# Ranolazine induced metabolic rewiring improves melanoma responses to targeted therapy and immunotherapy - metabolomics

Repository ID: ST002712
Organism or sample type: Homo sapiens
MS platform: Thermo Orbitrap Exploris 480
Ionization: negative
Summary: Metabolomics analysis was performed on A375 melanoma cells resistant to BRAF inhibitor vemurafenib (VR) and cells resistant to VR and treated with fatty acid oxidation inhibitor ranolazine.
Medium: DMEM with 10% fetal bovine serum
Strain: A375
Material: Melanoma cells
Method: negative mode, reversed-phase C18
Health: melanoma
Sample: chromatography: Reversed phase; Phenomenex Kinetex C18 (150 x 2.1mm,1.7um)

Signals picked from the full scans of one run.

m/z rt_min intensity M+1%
802.014 0.72 2.3e5 -
246.075 0.72 2.2e5 -
836.009 0.72 1.9e5 -
582.980 0.72 1.8e5 -
849.982 0.72 1.4e5 -
903.006 0.73 5.4e5 25
145.963 0.73 3.2e5 -
761.013 0.73 2.0e5 -
720.012 0.73 1.4e5 -
877.009 0.73 1.3e5 -
956.976 0.73 1.3e5 -
904.963 0.73 1.8e5 -
238.994 0.73 1.6e5 -
673.028 0.73 1.4e5 -
760.972 0.73 1.4e5 -
773.495 0.73 1.2e5 -
888.990 0.74 5.1e5 -
649.989 0.74 3.7e5 46
836.975 0.74 3.0e5 36
740.958 0.74 2.5e5 -
740.003 0.74 2.4e5 -
918.979 0.74 2.2e5 -
679.010 0.74 2.0e5 -
773.973 0.74 1.6e5 -
810.001 0.74 1.1e5 -
664.984 0.74 2.8e5 -
732.494 0.74 1.5e5 -
751.960 0.74 1.4e5 -
690.949 0.74 1.1e5 -
787.991 0.75 1.3e5 -
480.991 0.75 2.6e5 -
822.961 0.75 2.5e5 -
561.981 0.75 1.8e5 -
799.973 0.75 1.8e5 -
825.976 0.75 1.6e5 -
837.957 0.75 1.1e5 -
763.940 0.75 1.1e5 -
892.005 0.75 1.0e5 -
180.067 0.75 5.2e5 -
658.955 0.75 3.6e5 -
